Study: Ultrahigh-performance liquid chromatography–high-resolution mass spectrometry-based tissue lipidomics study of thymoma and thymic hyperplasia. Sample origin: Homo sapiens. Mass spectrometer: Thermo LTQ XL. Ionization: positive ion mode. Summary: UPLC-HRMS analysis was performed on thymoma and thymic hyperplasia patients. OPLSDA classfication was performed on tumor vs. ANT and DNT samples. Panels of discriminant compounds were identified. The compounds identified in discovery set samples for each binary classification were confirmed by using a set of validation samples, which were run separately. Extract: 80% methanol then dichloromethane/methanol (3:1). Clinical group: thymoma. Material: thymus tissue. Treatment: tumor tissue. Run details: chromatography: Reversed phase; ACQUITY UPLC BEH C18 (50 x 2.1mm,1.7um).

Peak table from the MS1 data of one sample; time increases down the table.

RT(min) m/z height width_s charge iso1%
6.60 796.523 3.9e4 12 1 60
6.60 758.378 3.7e4 11 1 44
6.60 759.463 3.3e4 12 1 38
6.60 758.318 2.9e4 12 2 108
6.60 769.558 2.4e4 15 2 68
6.60 758.896 2.4e4 7 - -
6.60 758.928 1.8e4 9 - -
6.60 761.000 1.8e4 6 - -
6.60 758.180 1.5e4 7 - -
6.60 759.039 1.5e4 11 3 112
6.60 758.047 1.4e4 10 - -
6.60 718.539 1.1e4 18 - -
6.60 792.721 1.1e4 17 - -
6.62 198.182 6.2e4 11 - -
6.62 760.553 6.0e4 9 - -
6.62 759.658 4.1e4 14 - -
6.62 168.462 3.3e4 7 - -
6.62 758.856 2.5e4 10 2 57
6.62 1148.844 2.1e4 9 - -
6.62 966.267 2.0e4 18 - -
6.62 758.285 1.9e4 6 - -
6.62 752.542 1.6e4 16 - -
6.62 875.542 1.5e4 10 - -
6.62 283.451 1.1e4 8 - -
6.63 786.609 4.6e4 4 - -
6.63 759.471 4.4e4 6 1 28
6.63 189.896 3.5e4 18 - -
6.63 774.541 3.1e4 18 - -
6.63 758.345 3.0e4 11 3 202
6.63 189.770 3.0e4 10 - -
6.63 758.799 2.5e4 12 1 60
6.63 758.831 2.3e4 14 2 84
6.63 758.977 1.9e4 9 - -
6.63 760.763 1.6e4 6 - -
6.63 764.675 1.5e4 13 - -
6.63 758.204 1.3e4 8 - -
6.63 168.684 1.1e4 7 - -
6.65 189.645 8.0e4 16 - -
6.65 783.596 5.8e4 5 - -
6.65 759.667 4.4e4 10 - -
6.65 758.332 4.4e4 7 3 217
6.65 759.728 3.2e4 7 - -
6.65 168.573 2.9e4 9 - -
6.65 759.792 2.9e4 9 - -
6.65 429.454 2.8e4 18 - -
6.65 758.881 2.8e4 10 2 59
6.65 758.947 2.5e4 7 2 116
6.65 757.570 2.0e4 11 2 57
6.65 759.241 1.9e4 4 2 81
6.65 756.550 1.7e4 8 - -
6.65 759.116 1.7e4 8 3 173
6.65 241.569 1.6e4 18 - -
6.65 758.213 1.4e4 8 - -
6.65 283.548 1.2e4 22 - -
6.65 750.558 9.5e3 11 - -
6.65 190.869 9.5e3 14 - -
6.65 1172.849 8.5e3 5 2 153
6.66 761.595 5.5e4 9 - -
6.66 200.059 4.8e4 11 - -
6.66 777.541 2.6e4 10 - -
6.66 758.221 2.5e4 8 - -
6.66 842.521 2.3e4 11 - -
6.66 758.298 2.2e4 12 2 134
6.66 761.002 2.1e4 11 1 45
6.66 758.141 1.7e4 7 - -
6.66 618.412 1.7e4 18 - -
6.66 758.991 1.6e4 8 - -
6.66 759.200 1.4e4 11 - -
6.66 198.104 1.2e4 16 - -
6.66 761.058 1.2e4 6 - -
6.66 250.956 1.1e4 12 - -
6.66 186.350 9.6e3 7 - -
6.68 758.677 9.2e4 11 1 54
6.68 781.554 5.3e4 12 - -
6.68 782.524 3.7e4 11 1 52
6.68 874.536 3.3e4 9 - -
6.68 758.289 2.9e4 6 2 127
6.68 758.844 2.7e4 15 - -
6.68 758.235 2.2e4 5 - -
6.68 759.864 2.2e4 6 - -
6.68 758.169 1.7e4 8 - -
6.68 315.518 1.6e4 18 - -
6.68 758.934 1.5e4 10 - -
6.68 759.168 1.4e4 16 - -
6.68 192.610 1.1e4 18 - -
6.69 758.653 9.2e4 11 - -
6.69 782.603 8.2e4 24 - -
6.69 782.542 8.1e4 18 - -
6.69 758.457 6.7e4 12 - -
6.69 759.639 6.3e4 18 1 28
6.69 758.719 5.9e4 16 1 46
6.69 758.268 3.3e4 9 2 107
6.69 758.254 2.9e4 10 2 138
6.69 760.625 2.6e4 9 - -
6.69 785.532 2.5e4 15 - -
6.69 759.712 2.3e4 6 1 55
6.69 821.586 2.1e4 11 - -
6.69 710.512 1.6e4 8 - -
6.69 759.215 1.3e4 11 - -
6.69 398.762 1.3e4 29 - -
6.69 171.352 1.2e4 8 - -
6.71 758.472 8.3e4 11 1 47
6.71 200.056 4.2e4 11 - -
6.71 682.559 1.9e4 7 - -
6.71 784.774 1.8e4 6 - -
6.71 782.662 1.4e4 14 - -
6.72 758.656 6.5e4 11 - -
6.72 785.545 6.2e4 11 - -
6.72 784.476 4.7e4 12 1 54
6.72 690.507 2.3e4 11 1 52
6.74 820.582 3.4e4 13 - -
6.74 192.856 2.2e4 12 - -
6.74 192.978 9.6e3 9 - -
6.74 1161.851 8.6e3 6 - -
6.75 822.539 2.5e4 14 1 54
6.75 759.690 1.7e4 5 - -
6.75 785.726 1.3e4 5 - -
6.75 171.464 1.2e4 5 - -
6.75 787.143 1.2e4 8 - -
6.75 722.512 9.7e3 7 - -
6.76 196.149 4.1e4 15 - -
6.76 783.619 2.1e4 19 - -
6.76 196.399 2.0e4 16 - -
6.76 785.500 1.7e4 11 - -
6.76 782.720 1.3e4 13 - -
6.76 792.734 1.3e4 14 - -
6.76 784.907 1.2e4 11 - -
6.78 784.539 9.3e4 11 - -
6.78 198.185 5.5e4 11 - -
6.78 784.674 4.9e4 10 1 59
6.78 784.695 4.3e4 10 1 40
6.78 784.487 4.0e4 13 1 53
6.78 784.502 3.7e4 13 1 46
6.78 200.053 3.7e4 6 - -
6.78 785.639 3.7e4 12 - -
6.78 793.612 3.6e4 23 - -
6.78 759.481 3.0e4 4 - -
6.78 273.494 2.4e4 18 - -
6.78 784.386 1.7e4 10 3 114
6.78 783.071 1.5e4 15 - -
6.78 784.853 1.4e4 9 - -
6.78 524.628 1.2e4 26 - -
6.78 785.445 9.7e3 8 - -
6.79 784.649 6.8e4 13 1 52
6.79 736.586 6.7e4 13 1 48
6.79 785.647 2.9e4 11 - -
6.79 733.530 2.0e4 17 - -
6.79 784.402 2.0e4 8 3 96
6.79 809.621 1.9e4 14 - -
6.79 808.516 1.6e4 13 - -
6.79 705.620 1.5e4 11 - -
6.79 784.375 1.5e4 12 3 169
6.79 732.498 1.4e4 9 - -
6.79 758.338 1.4e4 20 - -
6.79 618.423 1.4e4 11 - -
6.79 315.527 1.1e4 4 - -
6.81 805.551 2.0e4 13 - -
6.81 758.353 1.6e4 7 - -
6.81 784.830 8.9e3 12 - -
6.82 830.565 1.7e4 13 - -
6.82 784.412 1.7e4 11 3 114
6.82 808.657 1.4e4 19 - -
6.84 756.558 2.3e4 8 - -
6.84 730.575 2.2e4 12 1 49
6.84 429.462 2.1e4 11 - -
6.84 790.592 1.7e4 9 - -
6.84 732.619 1.4e4 10 - -
6.84 792.617 1.2e4 4 - -
6.84 754.538 1.1e4 13 - -
6.84 785.743 9.9e3 9 - -
6.85 842.624 6.0e4 10 1 58
6.85 854.573 5.5e4 9 1 52
6.85 200.059 3.4e4 5 - -
6.85 769.546 1.6e4 12 - -
6.85 758.272 1.2e4 11 - -
6.85 315.524 1.0e4 7 - -
6.85 820.524 9.4e3 6 - -
6.85 878.575 8.9e3 6 - -
6.87 754.577 2.4e4 17 1 59
6.88 784.395 1.4e4 8 - -
6.88 792.627 1.4e4 7 - -
6.88 784.793 1.2e4 10 - -
6.88 784.321 1.1e4 10 - -
6.90 762.596 3.9e4 12 1 38
6.90 781.621 3.7e4 12 1 61
6.90 868.642 1.8e4 12 - -
6.90 758.381 1.7e4 16 - -
6.90 744.556 1.6e4 27 - -
6.90 137.045 1.2e4 54 - -
6.90 759.426 1.1e4 7 - -
6.90 689.559 1.0e4 4 - -
6.90 758.814 1.0e4 11 - -
6.90 758.839 1.0e4 4 - -
6.90 114.066 9.4e3 9 - -
6.91 797.586 4.7e4 13 1 27
6.91 808.631 2.3e4 19 1 52
6.91 1141.909 1.4e4 14 - -
6.91 755.607 1.2e4 7 - -
6.91 339.345 1.1e4 4 - -
6.91 909.545 1.0e4 9 - -
